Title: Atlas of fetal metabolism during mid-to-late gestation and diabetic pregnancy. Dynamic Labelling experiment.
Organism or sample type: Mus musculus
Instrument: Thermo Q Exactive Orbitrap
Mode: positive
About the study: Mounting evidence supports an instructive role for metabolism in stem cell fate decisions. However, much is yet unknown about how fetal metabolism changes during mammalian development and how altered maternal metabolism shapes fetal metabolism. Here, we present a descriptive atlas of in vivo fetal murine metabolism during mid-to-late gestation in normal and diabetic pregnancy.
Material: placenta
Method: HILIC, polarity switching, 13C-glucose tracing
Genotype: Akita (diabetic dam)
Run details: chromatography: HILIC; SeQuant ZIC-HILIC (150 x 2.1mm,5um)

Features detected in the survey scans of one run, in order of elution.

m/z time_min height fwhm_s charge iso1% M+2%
193.0943 2.10 5.9e4 29 - - -
105.0337 2.10 5.4e4 10 - - -
215.1384 2.10 5.4e4 10 - - -
202.1797 2.10 5.4e4 35 - - -
223.1410 2.10 5.3e4 10 - - -
90.0916 2.10 4.6e4 159 - - -
158.0808 2.10 4.0e4 16 - - -
187.1437 2.10 3.9e4 16 - - -
251.1017 2.10 3.6e4 10 - - -
126.0912 2.10 3.1e4 16 - - -
405.1979 2.10 3.0e4 98 - - -
253.1174 2.10 2.8e4 10 - - -
125.1072 2.10 2.6e4 153 - - -
120.1019 2.10 2.5e4 45 - - -
400.2426 2.10 2.3e4 140 - - -
151.0962 2.10 2.2e4 29 - - -
233.0914 2.16 7.6e4 23 1 15 -
227.1747 2.16 5.5e4 16 - - -
130.0649 2.16 4.8e4 29 - - -
136.0212 2.16 4.6e4 116 - - -
141.1131 2.16 4.0e4 82 - - -
322.2706 2.16 3.3e4 13 - - -
194.1174 2.16 2.6e4 43 - - -
292.8753 2.16 2.1e4 23 - - -
217.1174 2.16 1.7e4 16 - - -
332.8678 2.16 1.3e4 16 - - -
115.0947 2.21 3.9e4 16 - - -
146.0597 2.21 2.6e4 16 - - -
255.1442 2.21 2.3e4 23 - - -
84.0812 2.21 1.7e4 13 - - -
124.0426 2.21 1.5e4 16 - - -
122.0810 2.21 1.1e4 26 - - -
117.0657 2.21 1.0e4 88 - - -
244.9318 2.21 9.6e3 68 - - -
80.9482 2.21 9.5e3 33 - - -
183.1125 2.21 8.9e3 26 - - -
198.0521 2.26 3.0e4 10 - - -
303.1984 2.26 2.0e4 56 - - -
226.9040 2.26 1.1e4 29 - - -
212.0810 2.26 9.9e3 16 - - -
462.1442 2.26 8.4e3 127 - - -
105.1105 2.26 6.4e3 23 - - -
112.1052 2.26 6.0e3 36 - - -
112.1079 2.32 3.3e4 40 - - -
213.0841 2.32 1.6e4 26 - - -
220.1085 2.32 1.3e4 19 - - -
384.2195 2.32 8.4e3 59 - - -
292.1566 2.32 7.5e3 49 - - -
206.0888 2.32 6.5e3 114 - - -
191.1021 2.32 6.3e3 20 - - -
220.1031 2.32 5.9e3 13 - - -
208.1538 2.38 4.0e4 36 - - -
169.0604 2.38 2.9e4 26 - - -
112.0507 2.38 1.6e4 22 - - -
127.0863 2.38 9.4e3 68 - - -
120.0443 2.38 8.4e3 23 - - -
136.0615 2.43 6.2e4 26 - - -
296.0978 2.43 1.0e4 23 - - -
144.9818 2.48 7.9e4 85 - - -
146.9799 2.48 3.6e4 79 - - -
183.0735 2.48 3.0e4 30 - - -
161.0917 2.48 2.6e4 33 - - -
220.1316 2.48 2.2e4 33 - - -
121.9660 2.48 1.1e4 91 - - -
123.9641 2.48 5.1e3 17 - - -
125.0707 2.53 4.2e4 30 - - -
124.0867 2.53 3.7e4 23 - - -
285.2890 2.53 1.2e4 20 - - -
155.0811 2.53 6.7e3 85 - - -
138.0658 2.53 6.4e3 23 - - -
112.1241 2.53 6.1e3 75 - - -
127.0500 2.59 5.2e4 27 - - -
221.1690 2.59 3.4e4 20 2 31 -
302.3040 2.59 1.8e4 23 - - -
327.0067 2.59 7.5e3 130 - - -
380.8726 2.59 6.2e3 40 - - -
128.1431 2.59 5.2e3 17 - - -
199.0685 2.59 5.1e3 23 - - -
280.0956 2.59 4.5e3 17 - - -
370.2319 2.59 4.1e3 27 - - -
112.1161 2.65 4.7e4 140 - - -
175.0472 2.65 2.9e4 20 - - -
120.0655 2.65 2.3e4 78 - - -
119.0603 2.65 2.2e4 20 - - -
112.1173 2.65 1.7e4 127 - - -
80.0498 2.65 1.2e4 36 - - -
339.3437 2.65 1.0e4 127 - - -
177.0654 2.65 9.7e3 23 - - -
112.1185 2.65 8.4e3 88 - - -
108.0445 2.65 7.5e3 17 - - -
129.9566 2.65 5.8e3 56 - - -
445.1178 2.65 4.9e3 75 - - -
136.0388 2.70 7.9e4 17 1 10 -
170.0919 2.70 2.2e4 30 - - -
123.0475 2.70 1.8e4 20 - - -
79.0415 2.70 1.5e4 14 - - -
123.0706 2.70 1.1e4 14 - - -
296.0503 2.70 9.7e3 68 - - -
171.1011 2.70 6.5e3 62 - - -
123.0503 2.76 7.2e4 20 - - -
187.1072 2.76 1.9e4 23 - - -
96.0446 2.76 1.3e4 23 - - -
206.0806 2.76 1.2e4 27 - - -
97.0399 2.76 1.1e4 20 - - -
226.0887 2.76 5.9e3 40 - - -
114.1277 2.76 5.5e3 46 - - -
357.9880 2.76 4.7e3 33 - - -
232.1172 2.76 4.4e3 20 - - -
121.0646 2.76 4.3e3 23 - - -
141.0654 2.82 6.7e4 13 - - -
112.1080 2.82 4.2e4 46 - - -
318.2988 2.82 3.3e4 20 1 17 -
340.8806 2.82 1.6e4 62 - - -
122.0599 2.82 9.1e3 130 - - -
335.1950 2.82 7.7e3 114 - - -
252.1081 2.82 7.5e3 23 - - -
154.0971 2.82 6.4e3 20 - - -
193.1077 2.82 5.9e3 16 - - -
253.1171 2.82 4.8e3 19 - - -
317.9956 2.82 4.7e3 16 - - -
168.0651 2.87 5.7e4 26 - - -
150.0546 2.87 4.9e4 23 1 12 -
124.0390 2.87 2.4e4 36 - - -
147.0759 2.87 2.1e4 26 - - -
250.0925 2.87 1.3e4 23 - - -
266.9136 2.87 1.1e4 62 - - -
227.1133 2.87 9.6e3 43 - - -
140.0702 2.87 6.9e3 32 - - -
240.0947 2.87 6.3e3 40 - - -
198.1120 2.87 5.5e3 65 - - -
362.0217 2.87 5.2e3 23 - - -
254.1164 2.92 2.1e4 26 - - -
250.8908 2.92 2.0e4 101 - - -
254.1014 2.92 8.8e3 16 - - -
156.0650 2.92 6.9e3 52 - - -
234.1843 2.92 5.9e3 58 - - -
242.1121 2.92 5.3e3 26 - - -
220.1814 2.92 4.4e3 78 - - -
105.1105 2.92 4.0e3 29 - - -
88.0218 2.98 4.0e4 33 - - -
182.0555 2.98 2.3e4 36 - - -
280.1533 2.98 2.3e4 46 - - -
220.1083 2.98 1.5e4 23 - - -
290.8830 2.98 1.5e4 81 - - -
248.1271 2.98 1.4e4 29 - - -
300.1796 2.98 1.2e4 56 - - -
85.0277 2.98 1.2e4 65 - - -
187.0959 2.98 8.7e3 53 - - -
226.0815 2.98 8.5e3 49 - - -
356.8543 2.98 7.2e3 59 - - -
134.0808 2.98 6.7e3 16 - - -
174.1485 2.98 5.5e3 13 - - -
178.0528 2.98 5.2e3 29 - - -
142.0859 3.03 6.9e4 29 - - -
132.0652 3.03 5.0e4 48 1 8 -
109.0318 3.03 1.4e4 16 - - -
264.0808 3.03 1.4e4 62 - - -
217.1175 3.03 1.2e4 26 - - -
214.0637 3.03 1.1e4 42 - - -
174.0756 3.03 7.6e3 61 - - -
176.0912 3.03 6.8e3 40 - - -
216.0658 3.03 6.1e3 39 - - -
143.0393 3.03 5.1e3 52 - - -
208.1327 3.03 4.8e3 32 - - -
166.1069 3.03 3.8e3 29 - - -
266.1376 3.09 8.3e4 39 1 17 -
244.1535 3.09 6.1e4 36 1 13 11
90.0553 3.09 6.0e4 36 - - -
258.0729 3.09 4.8e4 23 - - -
184.0963 3.09 4.7e4 29 1 9 -
95.0606 3.09 3.7e4 104 - - -
206.1170 3.09 2.8e4 29 - - -
246.1135 3.09 2.6e4 36 - - -
154.0606 3.09 2.3e4 26 - - -
113.0345 3.09 2.1e4 33 - - -
255.1441 3.09 1.7e4 32 - - -
324.0903 3.09 1.6e4 29 - - -
192.0861 3.09 1.6e4 42 - - -
188.0371 3.09 1.3e4 39 - - -
290.1951 3.09 1.3e4 29 - - -
205.1178 3.09 1.1e4 32 - - -
221.1151 3.09 8.6e3 23 - - -
116.0342 3.09 8.3e3 56 - - -
215.0477 3.09 7.7e3 36 - - -
229.1174 3.09 7.0e3 45 - - -
227.1017 3.09 6.7e3 75 - - -
178.0892 3.09 5.8e3 26 - - -
182.0477 3.09 5.7e3 23 - - -
165.0906 3.09 5.5e3 54 - - -
276.1431 3.09 5.2e3 49 - - -
264.1254 3.09 5.1e3 29 - - -
278.1159 3.09 5.0e3 19 - - -
213.1591 3.09 5.0e3 45 - - -
101.0711 3.09 4.4e3 42 - - -
324.0579 3.09 3.6e3 16 - - -
171.0759 3.14 3.3e4 39 - - -
319.1638 3.14 3.0e4 36 1 20 -
310.1636 3.14 2.3e4 42 - - -
162.9973 3.14 2.1e4 19 - - -
204.0861 3.14 1.8e4 26 - - -
212.1051 3.14 1.6e4 65 - - -
180.0874 3.14 1.1e4 26 - - -
186.0756 3.14 1.1e4 33 - - -
200.0911 3.14 1.0e4 49 - - -
283.1026 3.14 1.0e4 23 - - -
211.9958 3.14 9.5e3 26 - - -
245.0944 3.14 9.4e3 23 - - -
126.0217 3.14 7.9e3 23 - - -
178.9713 3.14 7.5e3 19 - - -
377.1439 3.14 7.3e3 23 - - -
366.2090 3.14 6.8e3 117 - - -
236.1120 3.14 6.8e3 23 - - -
312.1288 3.14 6.5e3 23 - - -
302.1585 3.14 6.5e3 42 - - -
112.0990 3.14 5.9e3 56 - - -
298.1637 3.14 4.5e3 13 - - -
128.1431 3.14 4.4e3 39 - - -
239.1018 3.20 2.2e4 23 - - -
288.1793 3.20 1.5e4 35 - - -
321.0583 3.20 9.6e3 29 - - -
346.2208 3.20 8.3e3 52 - - -
305.0844 3.20 7.6e3 32 - - -
631.8009 3.25 2.5e4 23 - - -
113.0709 3.25 1.4e4 36 - - -
330.0583 3.25 6.3e3 38 - - -
144.1379 3.25 4.9e3 65 - - -
136.0866 3.25 4.4e3 36 - - -
292.0346 3.25 4.3e3 26 - - -
185.1532 3.25 4.0e3 42 - - -
103.0543 3.30 7.2e4 13 - - -
256.1169 3.30 6.4e4 42 1 14 -
72.0449 3.30 7.1e3 48 - - -
308.8489 3.30 5.1e3 26 - - -
153.1382 3.30 4.3e3 35 - - -
311.1668 3.30 3.6e3 26 - - -
160.1328 3.36 2.9e4 32 - - -
131.0487 3.41 2.7e4 35 - - -
120.0844 3.41 1.1e4 20 - - -
89.0712 3.41 4.8e3 78 - - -
80.9482 3.47 6.5e3 35 - - -
260.1481 3.47 4.5e3 26 - - -
257.1124 3.52 1.1e4 29 - - -
135.0025 3.52 5.1e3 13 - - -
663.4497 3.52 4.1e3 35 - - -
146.0265 3.58 1.2e4 29 - - -
214.1431 3.58 1.1e4 35 - - -
294.1533 3.58 1.0e4 65 - - -
328.0947 3.58 9.8e3 16 - - -
224.0731 3.58 6.9e3 23 - - -
258.1074 3.58 6.3e3 22 - - -
148.0600 3.58 4.0e3 19 - - -
319.1387 3.62 8.3e4 29 1 17 -
274.1638 3.62 5.4e4 51 - - -
139.0498 3.62 3.0e4 29 - - -
126.0660 3.62 2.4e4 42 - - -
139.0420 3.62 2.2e4 25 - - -
164.0371 3.62 8.0e3 26 - - -
232.1282 3.62 7.7e3 32 - - -
117.0697 3.62 3.5e3 29 - - -
137.0586 3.68 9.8e3 22 - - -
96.9220 3.68 6.2e3 42 - - -
100.0217 3.68 6.2e3 16 - - -
121.0316 3.68 5.2e3 16 - - -
227.1999 3.68 5.0e3 32 - - -
341.1204 3.68 4.9e3 29 - - -
235.1685 3.68 4.9e3 42 - - -
116.0164 3.68 4.4e3 16 - - -
179.0479 3.73 3.4e4 19 - - -
150.1121 3.73 3.2e4 16 - - -
162.0214 3.73 2.3e4 19 - - -
113.1091 3.73 2.2e4 65 - - -
125.0820 3.73 2.1e4 13 - - -
121.0283 3.73 9.2e3 29 - - -
192.1012 3.78 3.6e4 35 - - -
136.0479 3.78 3.2e4 23 - - -
204.0431 3.78 3.2e4 29 - - -
258.1690 3.78 1.2e4 16 - - -
76.0397 3.78 8.5e3 35 - - -
118.0498 3.78 7.1e3 19 - - -
193.1582 3.78 5.8e3 84 - - -
256.0957 3.78 4.8e3 22 - - -
420.3169 3.78 4.8e3 22 - - -
114.1276 3.78 4.7e3 26 - - -
230.1378 3.84 8.0e4 39 1 13 -
284.2936 3.84 7.8e4 13 1 22 -
193.0941 3.84 5.1e4 13 - - -
146.1172 3.84 5.0e4 29 - - -
112.1081 3.84 4.2e4 84 - - -
115.0631 3.84 3.9e4 23 - - -
119.0685 3.84 3.8e4 13 - - -
158.0810 3.84 3.5e4 22 - - -
212.0838 3.84 2.9e4 10 - - -
266.0155 3.84 2.6e4 10 - - -
222.1067 3.84 2.6e4 26 - - -
159.0647 3.84 2.4e4 32 - - -
291.0478 3.84 2.4e4 19 - - -
181.0522 3.84 2.1e4 23 - - -
206.1017 3.84 2.0e4 32 - - -
212.0736 3.84 1.9e4 32 - - -
286.3093 3.84 1.8e4 13 - - -
362.0841 3.84 1.8e4 26 - - -
310.1382 3.84 1.8e4 22 - - -
154.0858 3.84 1.8e4 45 - - -
152.0562 3.84 1.7e4 19 - - -
417.1961 3.84 1.7e4 20 - - -
231.1071 3.84 1.7e4 32 - - -
105.0699 3.84 1.7e4 13 - - -
274.0908 3.84 1.6e4 26 - - -
250.0430 3.84 1.6e4 13 - - -
201.0864 3.84 1.5e4 42 - - -
158.0958 3.84 1.2e4 20 - - -
113.1184 3.84 1.2e4 71 - - -
376.2575 3.84 1.1e4 90 - - -
168.0649 3.84 1.0e4 26 - - -
100.0395 3.84 9.6e3 33 - - -
93.0701 3.84 9.1e3 39 - - -
191.1636 3.84 8.9e3 52 - - -
195.1123 3.84 8.1e3 32 - - -
290.2678 3.84 8.0e3 127 - - -
136.1117 3.84 8.0e3 39 - - -
158.1102 3.89 8.1e4 26 - - -
187.1072 3.89 7.1e4 20 - - -
161.0916 3.89 4.8e4 13 - - -
217.1174 3.89 3.6e4 26 - - -
112.1088 3.89 3.6e4 52 - - -
241.0785 3.89 2.3e4 32 - - -
110.0714 3.89 2.0e4 32 - - -
124.0867 3.89 1.9e4 49 - - -
202.0704 3.89 1.9e4 29 - - -
158.1059 3.89 1.6e4 20 - - -
601.3315 3.89 1.4e4 33 - - -
156.0764 3.89 1.1e4 42 - - -
163.0416 3.89 1.0e4 23 - - -
110.0602 3.89 9.4e3 52 - - -
248.0632 3.89 8.0e3 16 - - -
191.1271 3.89 7.4e3 32 - - -
219.1361 3.89 7.1e3 25 - - -
186.0868 3.89 5.8e3 26 - - -
153.1016 3.89 4.7e3 32 - - -
152.0217 3.95 3.8e4 20 - - -
158.1081 3.95 3.0e4 20 - - -
158.1260 3.95 2.7e4 23 - - -
264.0370 3.95 2.6e4 26 - - -
189.0726 3.95 2.4e4 26 - - -
267.1327 3.95 2.2e4 26 - - -
184.0600 3.95 2.0e4 23 - - -
218.1270 3.95 1.5e4 35 - - -
218.1489 3.95 1.4e4 32 - - -
173.0917 3.95 1.2e4 36 - - -
270.1112 3.95 1.1e4 26 - - -
158.1392 3.95 1.1e4 20 - - -
218.1291 3.95 1.1e4 29 - - -
296.1480 3.95 9.1e3 32 - - -
200.0481 3.95 9.1e3 20 - - -
258.2782 3.95 6.8e3 74 - - -
111.0918 3.95 6.2e3 101 - - -
170.0808 3.95 6.0e3 16 - - -
167.0690 3.95 4.7e3 16 - - -
96.0801 3.95 4.0e3 68 - - -
226.0813 4.00 5.0e4 23 - - -
159.1142 4.00 4.0e4 26 - - -
141.1130 4.00 2.5e4 43 - - -
266.8647 4.00 2.5e4 23 - - -
146.9252 4.00 2.3e4 55 - - -
257.0523 4.00 2.1e4 29 - - -
184.9194 4.00 1.6e4 78 - - -
306.8569 4.00 1.5e4 23 - - -
192.1377 4.00 1.4e4 81 - - -
322.8307 4.00 1.2e4 23 - - -
211.0680 4.00 1.1e4 29 - - -
393.2843 4.00 9.4e3 130 - - -
171.1375 4.00 9.3e3 124 - - -
315.2265 4.00 9.0e3 16 - - -
161.0956 4.00 8.2e3 107 - - -
388.8019 4.00 6.6e3 13 - - -
87.0556 4.00 5.4e3 107 - - -
433.3292 4.00 5.3e3 107 - - -
354.2832 4.00 4.7e3 29 - - -
229.1538 4.05 7.5e4 36 1 15 -
141.0654 4.05 6.5e4 23 - - -
255.1329 4.05 4.4e4 33 - - -
298.1133 4.05 3.2e4 23 - - -
191.1019 4.05 2.8e4 23 - - -
336.0690 4.05 2.5e4 29 - - -
205.0466 4.05 1.2e4 20 - - -
115.0502 4.05 6.6e3 104 - - -
196.0730 4.05 6.5e3 13 - - -
179.0632 4.05 6.5e3 104 - - -
602.3342 4.05 5.4e3 16 - - -
101.0707 4.05 4.8e3 16 - - -
155.0447 4.11 1.5e4 16 - - -
277.1980 4.11 1.2e4 133 - - -
143.1175 4.11 1.1e4 23 - - -
187.1260 4.11 1.1e4 130 - - -
369.0217 4.11 7.9e3 45 - - -
81.0451 4.11 4.2e3 55 - - -
138.0425 4.16 7.4e4 20 - - -
172.0598 4.16 4.1e4 23 - - -
148.0600 4.16 3.4e4 20 - - -
171.0760 4.16 3.3e4 23 - - -
